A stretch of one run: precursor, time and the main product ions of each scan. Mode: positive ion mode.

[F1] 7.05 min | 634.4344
m/z | Relative
---: | ---:
111.117 | 28
133.084 | 34
202.989 | 32
292.847 | 33
309.275 | 28
357.200 | 28
553.422 | 39
554.418 | 45
623.947 | 29
631.244 | 39
631.451 | 49
631.945 | 100
632.451 | 36
634.431 | 91

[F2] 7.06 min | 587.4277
m/z | Relative
---: | ---:
117.087 | 5
133.084 | 6
135.091 | 3
155.100 | 3
177.110 | 3
309.276 | 4
547.957 | 4
569.314 | 3
578.909 | 14
579.412 | 11
579.916 | 4
581.902 | 4
585.494 | 4
587.423 | 100

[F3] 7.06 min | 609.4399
m/z | Relative
---: | ---:
133.090 | 19
144.082 | 10
163.071 | 9
321.881 | 9
526.426 | 10
527.433 | 8
531.385 | 22
532.385 | 10
533.384 | 9
586.640 | 9
600.916 | 18
601.416 | 17
601.923 | 9
609.435 | 100

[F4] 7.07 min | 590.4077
m/z | Relative
---: | ---:
133.085 | 30
221.135 | 12
289.163 | 12
509.394 | 19
551.327 | 13
578.910 | 56
579.409 | 52
579.913 | 18
581.386 | 13
587.424 | 100
587.527 | 12
587.924 | 82
588.420 | 59
590.401 | 84

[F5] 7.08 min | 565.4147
m/z | Relative
---: | ---:
102.064 | 4
133.084 | 5
177.110 | 4
221.137 | 3
229.007 | 2
283.827 | 2
333.188 | 3
556.898 | 21
557.400 | 8
557.897 | 6
558.396 | 3
559.374 | 7
559.879 | 5
565.412 | 100

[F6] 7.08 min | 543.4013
m/z | Relative
---: | ---:
117.095 | 7
133.086 | 8
204.153 | 4
218.110 | 4
243.146 | 5
295.695 | 4
531.010 | 4
534.881 | 24
535.382 | 22
535.885 | 19
537.362 | 11
537.854 | 5
538.394 | 4
543.395 | 100

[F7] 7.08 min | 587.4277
m/z | Relative
---: | ---:
102.063 | 10
133.086 | 18
177.107 | 13
178.124 | 11
199.130 | 11
307.255 | 12
536.384 | 13
578.945 | 10
579.400 | 17
579.914 | 14
581.384 | 13
584.434 | 12
584.494 | 14
587.423 | 100

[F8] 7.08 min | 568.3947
m/z | Relative
---: | ---:
133.084 | 14
177.110 | 17
458.782 | 8
459.286 | 8
472.784 | 9
556.896 | 29
557.398 | 33
559.374 | 18
559.870 | 9
560.368 | 9
565.411 | 69
565.909 | 86
566.415 | 30
568.389 | 100

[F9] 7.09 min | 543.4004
m/z | Relative
---: | ---:
133.086 | 6
177.110 | 4
227.130 | 3
243.152 | 4
375.199 | 3
436.777 | 5
534.885 | 34
535.386 | 20
535.886 | 12
536.387 | 8
537.358 | 11
537.863 | 4
541.424 | 4
543.396 | 100

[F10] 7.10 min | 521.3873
m/z | Relative
---: | ---:
133.086 | 10
333.184 | 6
406.252 | 7
417.243 | 8
470.354 | 8
472.834 | 7
504.867 | 7
512.869 | 72
513.373 | 22
513.874 | 19
514.381 | 8
515.344 | 17
515.846 | 11
521.384 | 100

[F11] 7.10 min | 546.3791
m/z | Relative
---: | ---:
133.084 | 27
221.138 | 13
428.757 | 9
526.374 | 11
534.883 | 35
535.384 | 61
535.885 | 21
537.365 | 17
537.860 | 15
538.348 | 10
543.396 | 100
543.900 | 87
544.401 | 35
546.375 | 74

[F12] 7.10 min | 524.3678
m/z | Relative
---: | ---:
133.087 | 23
177.110 | 17
232.128 | 11
377.212 | 13
512.869 | 75
513.371 | 68
513.873 | 22
515.347 | 73
515.850 | 35
521.215 | 11
521.383 | 97
521.883 | 88
522.386 | 51
524.363 | 100

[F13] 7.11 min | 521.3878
m/z | Relative
---: | ---:
124.078 | 3
133.085 | 5
177.110 | 2
232.123 | 3
407.241 | 2
414.758 | 3
417.236 | 2
512.869 | 39
513.376 | 31
513.873 | 11
515.348 | 14
515.849 | 6
516.354 | 3
521.383 | 100

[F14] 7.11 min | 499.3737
m/z | Relative
---: | ---:
102.067 | 22
133.084 | 12
144.078 | 8
188.102 | 10
265.167 | 11
384.732 | 13
392.749 | 24
450.816 | 8
490.856 | 92
491.360 | 83
491.864 | 26
493.331 | 57
493.834 | 22
499.369 | 100

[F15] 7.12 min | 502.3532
m/z | Relative
---: | ---:
133.084 | 19
177.111 | 25
392.749 | 21
395.222 | 20
490.858 | 67
491.355 | 66
491.857 | 26
493.336 | 46
493.838 | 23
494.339 | 12
499.372 | 100
499.869 | 70
500.372 | 24
502.352 | 97

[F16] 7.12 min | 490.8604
m/z | Relative
---: | ---:
133.089 | 16
177.115 | 15
227.199 | 19
232.140 | 17
243.153 | 17
298.172 | 16
305.748 | 14
329.303 | 15
349.778 | 15
384.228 | 16
384.741 | 25
393.253 | 19
482.352 | 20
490.854 | 100

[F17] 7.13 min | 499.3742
m/z | Relative
---: | ---:
131.070 | 4
133.085 | 6
177.109 | 8
221.139 | 3
254.149 | 3
392.747 | 4
395.220 | 6
490.856 | 49
491.359 | 34
491.859 | 14
492.357 | 4
493.334 | 19
493.838 | 9
499.372 | 100

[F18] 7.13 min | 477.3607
m/z | Relative
---: | ---:
133.086 | 20
362.221 | 12
362.724 | 7
371.237 | 13
373.205 | 15
460.329 | 8
468.843 | 100
469.346 | 63
469.849 | 23
470.347 | 13
471.321 | 40
471.822 | 23
472.319 | 9
477.356 | 73

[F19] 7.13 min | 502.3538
m/z | Relative
---: | ---:
133.084 | 22
221.140 | 15
243.144 | 10
395.221 | 10
490.855 | 100
491.360 | 63
491.856 | 21
493.336 | 76
493.835 | 38
494.334 | 24
499.367 | 82
499.873 | 65
500.371 | 18
502.348 | 93

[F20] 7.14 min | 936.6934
m/z | Relative
---: | ---:
133.085 | 4
221.140 | 3
436.238 | 4
686.475 | 3
739.425 | 4
772.848 | 4
777.343 | 3
839.553 | 5
855.500 | 4
890.159 | 4
919.661 | 8
920.664 | 9
921.666 | 3
936.684 | 100

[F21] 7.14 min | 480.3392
m/z | Relative
---: | ---:
133.085 | 34
254.138 | 19
373.210 | 32
377.213 | 20
468.843 | 99
469.344 | 46
469.844 | 39
471.321 | 100
471.822 | 82
472.326 | 20
477.358 | 70
477.857 | 40
478.359 | 18
480.338 | 68

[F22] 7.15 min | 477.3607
m/z | Relative
---: | ---:
133.085 | 7
177.111 | 5
221.139 | 9
254.139 | 4
362.221 | 9
370.734 | 12
373.214 | 10
460.331 | 8
468.844 | 100
469.345 | 47
469.844 | 14
471.321 | 47
471.822 | 20
477.358 | 76

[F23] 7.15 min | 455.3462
m/z | Relative
---: | ---:
133.087 | 12
285.275 | 11
348.722 | 14
349.220 | 10
351.199 | 9
438.308 | 8
438.812 | 8
446.832 | 100
447.334 | 49
447.832 | 14
449.309 | 55
449.812 | 28
450.316 | 9
455.345 | 40

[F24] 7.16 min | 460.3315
m/z | Relative
---: | ---:
177.110 | 21
221.140 | 14
243.151 | 13
285.276 | 29
351.200 | 39
362.220 | 20
415.252 | 15
449.308 | 91
449.810 | 100
450.314 | 31
450.813 | 15
457.824 | 68
458.324 | 70
458.825 | 39

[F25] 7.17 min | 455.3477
m/z | Relative
---: | ---:
133.084 | 14
340.210 | 16
340.712 | 8
348.718 | 8
351.200 | 13
438.317 | 8
438.821 | 10
446.832 | 100
447.332 | 45
447.834 | 16
449.307 | 50
449.809 | 25
450.312 | 11
455.344 | 49

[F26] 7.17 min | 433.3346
m/z | Relative
---: | ---:
133.085 | 16
188.100 | 10
232.126 | 25
233.067 | 10
318.186 | 17
326.698 | 16
329.689 | 15
424.821 | 100
425.317 | 63
425.810 | 22
427.296 | 75
427.799 | 24
428.297 | 26
433.331 | 34

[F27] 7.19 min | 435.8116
m/z | Relative
---: | ---:
133.087 | 16
210.113 | 13
318.194 | 16
327.203 | 16
329.185 | 48
329.685 | 14
424.815 | 40
425.318 | 33
427.297 | 100
427.799 | 58
428.302 | 21
433.326 | 22
433.835 | 14
435.808 | 55

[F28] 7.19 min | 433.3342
m/z | Relative
---: | ---:
133.084 | 12
318.193 | 19
326.706 | 18
329.189 | 11
329.692 | 12
333.192 | 14
416.305 | 12
416.809 | 14
424.818 | 76
425.315 | 42
427.296 | 100
427.794 | 42
428.304 | 11
433.333 | 31

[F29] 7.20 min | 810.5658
m/z | Relative
---: | ---:
185.891 | 2
217.104 | 2
343.152 | 3
380.256 | 2
397.003 | 2
440.267 | 2
580.699 | 3
789.601 | 3
806.606 | 11
806.700 | 3
807.608 | 8
808.603 | 3
808.802 | 3
810.561 | 100

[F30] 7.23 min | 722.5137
m/z | Relative
---: | ---:
169.087 | 5
286.280 | 5
321.289 | 5
365.142 | 6
419.236 | 4
420.792 | 4
466.339 | 4
483.076 | 4
505.802 | 4
662.220 | 4
702.535 | 10
719.553 | 10
720.559 | 5
722.509 | 100

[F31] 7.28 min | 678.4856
m/z | Relative
---: | ---:
133.085 | 11
184.898 | 8
212.126 | 7
292.082 | 9
322.688 | 7
337.107 | 32
338.297 | 7
365.135 | 37
366.135 | 12
400.819 | 7
636.355 | 8
674.520 | 10
675.540 | 9
678.484 | 100

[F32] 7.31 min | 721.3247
m/z | Relative
---: | ---:
105.032 | 13
123.044 | 9
177.090 | 14
178.093 | 7
184.118 | 9
262.132 | 8
365.130 | 11
377.204 | 9
390.270 | 7
410.192 | 8
471.236 | 7
718.380 | 10
718.492 | 10
721.318 | 100

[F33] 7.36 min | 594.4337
m/z | Relative
---: | ---:
102.069 | 8
111.078 | 11
133.089 | 13
177.110 | 11
209.068 | 8
375.191 | 8
377.211 | 8
379.284 | 7
413.322 | 7
457.358 | 7
480.842 | 9
530.750 | 7
586.412 | 12
594.430 | 100

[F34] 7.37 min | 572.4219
m/z | Relative
---: | ---:
111.071 | 9
117.089 | 10
133.085 | 12
144.077 | 10
177.108 | 16
207.141 | 10
242.183 | 11
337.106 | 13
375.200 | 9
489.368 | 10
563.903 | 16
564.405 | 11
564.906 | 22
572.418 | 100

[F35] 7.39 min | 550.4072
m/z | Relative
---: | ---:
133.083 | 8
144.077 | 5
195.130 | 5
343.882 | 5
502.669 | 5
531.280 | 6
541.891 | 33
542.395 | 19
542.897 | 6
543.874 | 5
544.372 | 12
544.873 | 6
547.370 | 7
550.406 | 100

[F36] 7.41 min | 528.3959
m/z | Relative
---: | ---:
133.086 | 12
177.110 | 11
210.117 | 6
333.182 | 7
414.758 | 8
463.244 | 6
519.880 | 55
520.379 | 42
520.876 | 15
521.378 | 7
522.360 | 18
522.852 | 12
523.354 | 10
528.391 | 100

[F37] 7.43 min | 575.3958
m/z | Relative
---: | ---:
99.044 | 11
133.085 | 10
262.107 | 10
291.270 | 10
305.206 | 12
309.279 | 43
310.280 | 20
338.114 | 10
566.885 | 19
567.376 | 14
567.873 | 21
569.361 | 14
573.403 | 11
575.395 | 100

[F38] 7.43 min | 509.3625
m/z | Relative
---: | ---:
133.086 | 23
177.107 | 22
392.742 | 32
395.224 | 27
497.866 | 66
498.363 | 56
498.868 | 22
500.342 | 49
500.845 | 32
501.326 | 29
506.379 | 100
506.877 | 66
507.378 | 36
509.357 | 85

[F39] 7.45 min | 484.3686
m/z | Relative
---: | ---:
133.083 | 9
177.109 | 9
335.269 | 7
370.734 | 16
371.231 | 9
373.217 | 18
475.851 | 100
476.355 | 60
476.853 | 20
477.350 | 8
478.331 | 50
478.831 | 21
481.306 | 8
484.366 | 60

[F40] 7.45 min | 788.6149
m/z | Relative
---: | ---:
111.015 | 10
116.120 | 12
117.091 | 12
173.151 | 22
231.194 | 21
232.195 | 13
233.183 | 14
289.244 | 9
319.034 | 9
337.110 | 13
417.760 | 12
518.808 | 10
617.217 | 13
788.609 | 100

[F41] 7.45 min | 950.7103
m/z | Relative
---: | ---:
175.099 | 6
277.095 | 8
334.247 | 7
481.252 | 9
528.151 | 7
538.449 | 8
617.237 | 6
621.363 | 7
666.890 | 10
743.854 | 7
843.187 | 10
862.843 | 7
933.649 | 8
950.702 | 100

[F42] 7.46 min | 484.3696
m/z | Relative
---: | ---:
124.078 | 10
141.112 | 10
177.107 | 11
239.148 | 9
362.716 | 10
371.230 | 10
373.720 | 20
467.345 | 10
475.853 | 61
476.351 | 31
476.863 | 19
478.328 | 36
478.835 | 28
484.367 | 100

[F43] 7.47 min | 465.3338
m/z | Relative
---: | ---:
133.083 | 18
351.202 | 39
351.704 | 13
445.333 | 17
453.840 | 42
454.342 | 35
454.839 | 15
456.317 | 55
456.373 | 15
456.817 | 100
457.322 | 34
462.352 | 27
463.348 | 32
465.328 | 24

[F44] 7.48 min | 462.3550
m/z | Relative
---: | ---:
102.063 | 16
133.086 | 17
232.137 | 17
340.214 | 32
348.709 | 14
351.201 | 27
445.837 | 21
453.837 | 85
454.344 | 23
454.838 | 26
455.338 | 20
456.319 | 59
456.815 | 68
462.350 | 100

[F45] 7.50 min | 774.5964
m/z | Relative
---: | ---:
147.100 | 6
243.149 | 7
254.143 | 6
267.164 | 5
376.922 | 6
431.909 | 5
445.274 | 6
538.352 | 6
566.306 | 6
756.268 | 5
757.564 | 7
758.582 | 7
769.529 | 10
774.594 | 100

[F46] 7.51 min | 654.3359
m/z | Relative
---: | ---:
147.117 | 4
163.015 | 7
227.045 | 4
239.046 | 8
337.023 | 39
337.103 | 4
338.023 | 9
393.082 | 9
469.113 | 4
525.178 | 4
581.241 | 5
637.305 | 100
638.307 | 38
639.306 | 9

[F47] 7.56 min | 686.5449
m/z | Relative
---: | ---:
133.083 | 10
177.116 | 7
233.072 | 5
299.290 | 5
343.314 | 7
411.300 | 6
459.277 | 8
460.274 | 8
571.412 | 5
589.431 | 16
590.442 | 8
669.515 | 35
670.514 | 15
686.540 | 100

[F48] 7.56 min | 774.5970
m/z | Relative
---: | ---:
133.083 | 18
219.139 | 7
270.905 | 7
303.905 | 6
392.276 | 6
397.241 | 6
440.359 | 6
659.485 | 6
677.483 | 10
757.556 | 12
758.570 | 10
771.550 | 6
772.518 | 6
774.595 | 100

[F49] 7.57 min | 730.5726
m/z | Relative
---: | ---:
113.056 | 3
177.116 | 5
249.169 | 3
338.113 | 3
405.314 | 3
494.430 | 3
593.881 | 3
615.450 | 5
633.456 | 19
634.454 | 7
696.073 | 3
713.541 | 16
714.552 | 10
730.563 | 100

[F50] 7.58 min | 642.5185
m/z | Relative
---: | ---:
133.093 | 11
177.111 | 21
205.137 | 10
221.139 | 16
225.100 | 10
299.286 | 14
310.834 | 11
415.251 | 27
416.252 | 13
625.485 | 47
626.490 | 13
627.491 | 14
639.182 | 10
642.513 | 100

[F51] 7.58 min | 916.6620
m/z | Relative
---: | ---:
99.049 | 8
112.119 | 9
309.276 | 75
310.281 | 31
320.910 | 8
321.917 | 10
354.309 | 9
451.949 | 13
529.431 | 8
565.982 | 8
677.976 | 21
789.988 | 16
899.616 | 11
916.654 | 100

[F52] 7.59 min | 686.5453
m/z | Relative
---: | ---:
117.091 | 4
131.071 | 4
133.087 | 6
177.109 | 5
221.139 | 4
299.292 | 7
309.190 | 4
343.320 | 5
589.427 | 10
591.435 | 4
611.473 | 4
669.514 | 29
670.512 | 9
686.541 | 100

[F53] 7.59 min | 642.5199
m/z | Relative
---: | ---:
133.086 | 6
175.096 | 7
177.109 | 4
221.137 | 4
265.159 | 4
299.293 | 7
309.280 | 4
343.327 | 4
365.131 | 4
415.256 | 5
416.251 | 4
625.485 | 27
626.489 | 8
642.513 | 100

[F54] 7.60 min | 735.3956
m/z | Relative
---: | ---:
117.091 | 6
195.061 | 10
221.078 | 7
239.086 | 7
259.101 | 6
337.098 | 7
615.444 | 29
616.445 | 26
618.456 | 7
633.438 | 7
634.459 | 7
655.495 | 7
732.568 | 8
735.394 | 100

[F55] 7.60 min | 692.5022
m/z | Relative
---: | ---:
105.033 | 22
148.056 | 23
161.145 | 20
170.058 | 22
239.087 | 36
241.255 | 21
252.166 | 23
294.810 | 25
331.707 | 22
571.416 | 43
590.431 | 27
591.330 | 24
690.795 | 21
692.496 | 100

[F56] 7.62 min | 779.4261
m/z | Relative
---: | ---:
111.113 | 7
124.083 | 9
282.158 | 7
285.275 | 8
309.276 | 10
387.255 | 7
438.512 | 8
654.390 | 7
659.471 | 33
660.470 | 15
678.483 | 15
679.490 | 11
699.532 | 11
779.418 | 100

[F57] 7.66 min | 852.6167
m/z | Relative
---: | ---:
193.139 | 5
233.197 | 6
236.957 | 7
240.851 | 5
271.163 | 5
283.188 | 5
481.741 | 7
541.994 | 6
583.121 | 6
639.046 | 7
848.665 | 7
849.533 | 6
849.665 | 12
852.609 | 100

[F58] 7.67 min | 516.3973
m/z | Relative
---: | ---:
133.084 | 16
177.089 | 15
285.201 | 13
420.944 | 17
435.212 | 27
477.304 | 13
483.295 | 13
516.396 | 100

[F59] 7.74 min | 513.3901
m/z | Relative
---: | ---:
133.083 | 16
141.161 | 12
279.991 | 6
392.749 | 11
434.267 | 7
496.858 | 7
504.872 | 40
505.370 | 22
505.874 | 12
506.402 | 7
507.347 | 13
507.848 | 13
509.678 | 7
513.385 | 100

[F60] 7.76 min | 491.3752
m/z | Relative
---: | ---:
133.084 | 20
177.110 | 10
265.159 | 10
337.106 | 10
341.173 | 10
479.652 | 10
482.857 | 100
483.361 | 46
483.861 | 23
484.369 | 18
485.340 | 55
485.838 | 25
486.334 | 9
491.374 | 68

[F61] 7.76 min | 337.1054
m/z | Relative
---: | ---:
131.068 | 5
148.041 | 5
337.104 | 100

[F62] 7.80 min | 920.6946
m/z | Relative
---: | ---:
238.957 | 21
250.913 | 27
299.929 | 22
321.928 | 52
453.952 | 44
523.955 | 28
530.270 | 26
543.954 | 22
565.964 | 41
655.963 | 22
677.974 | 100
789.993 | 60
790.981 | 25
920.685 | 70

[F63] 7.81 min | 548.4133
m/z | Relative
---: | ---:
102.066 | 11
117.931 | 5
177.112 | 12
221.136 | 5
337.098 | 5
340.242 | 5
415.257 | 11
539.890 | 20
540.397 | 24
540.895 | 8
542.376 | 9
542.865 | 11
544.181 | 5
548.406 | 100

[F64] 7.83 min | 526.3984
m/z | Relative
---: | ---:
133.089 | 10
221.136 | 9
381.294 | 10
393.249 | 12
517.879 | 73
518.379 | 42
518.886 | 13
520.364 | 12
520.853 | 13
523.360 | 12
524.373 | 19
524.412 | 18
524.465 | 10
526.392 | 100

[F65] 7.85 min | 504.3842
m/z | Relative
---: | ---:
102.069 | 8
134.092 | 9
199.125 | 8
245.137 | 9
354.767 | 9
370.736 | 13
373.211 | 10
427.340 | 9
495.867 | 100
496.368 | 46
496.869 | 29
498.341 | 37
498.848 | 32
504.380 | 81

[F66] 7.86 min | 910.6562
m/z | Relative
---: | ---:
210.185 | 4
232.216 | 4
264.875 | 4
265.059 | 4
350.219 | 5
406.319 | 4
485.352 | 4
564.386 | 4
698.114 | 4
791.537 | 4
906.700 | 23
907.704 | 6
908.597 | 4
910.649 | 100

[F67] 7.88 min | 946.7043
m/z | Relative
---: | ---:
109.100 | 6
133.086 | 10
181.199 | 7
221.133 | 7
307.269 | 7
324.075 | 7
365.132 | 7
495.363 | 7
499.056 | 7
547.218 | 7
563.032 | 7
907.924 | 9
932.027 | 7
946.702 | 100

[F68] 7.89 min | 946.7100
m/z | Relative
---: | ---:
133.086 | 14
142.934 | 6
215.178 | 6
223.127 | 6
265.163 | 8
371.242 | 6
417.244 | 8
453.366 | 7
485.256 | 6
555.420 | 6
920.995 | 6
929.679 | 6
944.995 | 7
946.702 | 100

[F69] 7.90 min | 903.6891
m/z | Relative
---: | ---:
115.073 | 11
173.150 | 33
177.105 | 16
231.194 | 23
232.197 | 14
312.189 | 11
321.268 | 11
347.279 | 17
405.330 | 14
732.048 | 11
886.649 | 24
887.668 | 38
888.666 | 12
903.679 | 100

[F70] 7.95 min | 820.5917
m/z | Relative
---: | ---:
109.098 | 13
117.089 | 13
241.166 | 15
277.214 | 14
348.168 | 14
415.807 | 15
521.215 | 15
598.040 | 15
715.159 | 17
797.045 | 17
816.622 | 31
817.220 | 15
817.631 | 15
820.582 | 100

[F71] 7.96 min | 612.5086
m/z | Relative
---: | ---:
117.091 | 7
133.085 | 17
177.110 | 6
221.142 | 13
265.163 | 6
313.300 | 6
357.329 | 6
371.231 | 16
399.292 | 6
529.275 | 18
595.477 | 58
596.475 | 21
597.495 | 14
612.500 | 100

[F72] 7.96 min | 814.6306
m/z | Relative
---: | ---:
124.081 | 9
221.136 | 9
319.723 | 10
320.225 | 8
326.172 | 8
339.334 | 12
379.249 | 8
413.253 | 9
485.829 | 8
509.316 | 8
535.280 | 8
640.383 | 8
797.593 | 21
814.622 | 100

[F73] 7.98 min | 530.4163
m/z | Relative
---: | ---:
142.937 | 14
239.149 | 21
243.152 | 11
282.960 | 14
290.724 | 12
312.828 | 12
359.303 | 12
449.420 | 12
450.409 | 20
487.241 | 13
492.274 | 12
511.690 | 12
515.340 | 13
530.409 | 100

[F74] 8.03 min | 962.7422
m/z | Relative
---: | ---:
115.109 | 15
134.106 | 9
175.130 | 9
231.102 | 9
231.196 | 12
232.201 | 8
282.853 | 8
292.888 | 9
398.339 | 8
549.247 | 9
783.547 | 9
945.688 | 19
946.722 | 11
962.734 | 100

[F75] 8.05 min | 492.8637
m/z | Relative
---: | ---:
115.109 | 28
173.150 | 42
231.193 | 29
233.171 | 29
243.174 | 23
272.197 | 23
301.209 | 24
481.868 | 88
482.374 | 36
484.349 | 86
484.846 | 72
490.386 | 47
490.886 | 32
492.860 | 100

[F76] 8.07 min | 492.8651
m/z | Relative
---: | ---:
173.153 | 79
212.178 | 17
243.173 | 19
272.196 | 19
301.215 | 17
481.867 | 71
482.368 | 77
483.380 | 19
484.343 | 87
484.848 | 100
485.349 | 18
485.841 | 17
490.376 | 35
490.882 | 21

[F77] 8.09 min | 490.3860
m/z | Relative
---: | ---:
115.111 | 39
173.152 | 89
214.155 | 29
231.195 | 25
233.172 | 17
243.172 | 35
269.716 | 31
290.238 | 17
481.870 | 100
482.371 | 76
482.870 | 32
484.348 | 96
484.849 | 41
490.381 | 53

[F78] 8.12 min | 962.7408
m/z | Relative
---: | ---:
115.113 | 4
173.154 | 11
174.158 | 4
226.954 | 4
231.194 | 6
289.236 | 7
356.919 | 4
574.383 | 3
617.342 | 5
722.441 | 4
922.014 | 5
945.717 | 4
947.728 | 4
962.736 | 100

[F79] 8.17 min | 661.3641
m/z | Relative
---: | ---:
117.089 | 8
146.091 | 7
169.054 | 9
197.780 | 9
210.113 | 7
269.173 | 9
311.196 | 7
323.117 | 7
323.177 | 10
340.854 | 7
360.786 | 7
541.396 | 22
582.478 | 8
661.355 | 100

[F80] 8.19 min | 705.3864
m/z | Relative
---: | ---:
102.065 | 8
176.103 | 8
195.061 | 7
285.901 | 8
309.131 | 8
365.134 | 43
366.137 | 11
507.840 | 8
570.544 | 9
585.432 | 29
586.437 | 17
625.470 | 8
702.450 | 8
705.381 | 100

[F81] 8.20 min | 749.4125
m/z | Relative
---: | ---:
117.090 | 9
269.720 | 15
295.678 | 8
307.747 | 11
415.783 | 9
585.866 | 8
587.874 | 9
626.492 | 12
629.465 | 31
630.459 | 14
648.485 | 10
649.491 | 10
669.517 | 11
749.409 | 100

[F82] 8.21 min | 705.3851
m/z | Relative
---: | ---:
166.091 | 5
211.782 | 5
239.087 | 6
365.134 | 26
366.143 | 13
366.782 | 5
405.299 | 5
582.484 | 7
585.430 | 20
586.435 | 12
604.443 | 10
625.896 | 5
703.381 | 5
705.382 | 100

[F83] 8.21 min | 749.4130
m/z | Relative
---: | ---:
185.128 | 5
243.177 | 5
283.106 | 6
286.860 | 6
340.220 | 5
353.154 | 7
626.520 | 5
629.455 | 29
630.471 | 14
647.464 | 5
648.459 | 9
669.490 | 7
746.518 | 6
749.407 | 100

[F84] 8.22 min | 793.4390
m/z | Relative
---: | ---:
239.085 | 7
244.126 | 7
249.178 | 7
283.102 | 7
285.017 | 8
293.222 | 7
415.248 | 9
537.753 | 7
673.484 | 42
674.492 | 10
692.507 | 11
775.531 | 8
791.587 | 7
793.434 | 100

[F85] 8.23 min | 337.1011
m/z | Relative
---: | ---:
105.035 | 4
141.083 | 4
172.118 | 4
275.987 | 3
335.141 | 3
337.104 | 100

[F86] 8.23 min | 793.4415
m/z | Relative
---: | ---:
233.170 | 10
243.121 | 11
263.230 | 8
264.176 | 8
274.154 | 9
278.284 | 8
360.231 | 10
670.541 | 16
673.490 | 53
674.489 | 23
675.508 | 10
692.493 | 16
693.498 | 11
793.434 | 100

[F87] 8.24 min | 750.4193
m/z | Relative
---: | ---:
171.097 | 9
283.107 | 11
305.279 | 10
310.852 | 9
387.235 | 10
509.997 | 12
585.427 | 11
589.383 | 11
590.861 | 9
629.455 | 25
630.460 | 18
669.526 | 11
731.515 | 12
750.415 | 100

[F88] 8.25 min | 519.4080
m/z | Relative
---: | ---:
115.110 | 18
117.089 | 15
173.152 | 31
231.195 | 24
232.189 | 9
269.715 | 13
272.202 | 9
327.760 | 12
510.893 | 100
511.392 | 57
511.897 | 18
513.369 | 38
513.867 | 27
519.406 | 81

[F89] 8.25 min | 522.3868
m/z | Relative
---: | ---:
115.110 | 45
117.089 | 28
173.152 | 91
231.196 | 41
233.172 | 34
510.891 | 92
511.388 | 94
511.893 | 48
513.367 | 58
513.872 | 61
519.397 | 42
519.904 | 58
520.404 | 29
522.383 | 100

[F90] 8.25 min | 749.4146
m/z | Relative
---: | ---:
179.120 | 10
197.104 | 10
205.145 | 13
221.136 | 12
321.282 | 16
513.072 | 13
606.755 | 12
621.264 | 12
629.460 | 26
630.457 | 14
631.484 | 11
648.476 | 13
649.472 | 11
749.410 | 100

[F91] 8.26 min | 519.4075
m/z | Relative
---: | ---:
115.110 | 14
117.091 | 10
173.152 | 33
231.194 | 15
233.170 | 9
269.718 | 15
298.738 | 12
510.892 | 100
511.394 | 44
511.894 | 16
513.368 | 34
513.874 | 10
514.377 | 12
519.406 | 45

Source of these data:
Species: Homo sapiens
Acquired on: maXis
Study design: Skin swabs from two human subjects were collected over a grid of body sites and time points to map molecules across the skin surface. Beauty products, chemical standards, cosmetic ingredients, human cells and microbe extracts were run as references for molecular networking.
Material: skin swab
Dataset: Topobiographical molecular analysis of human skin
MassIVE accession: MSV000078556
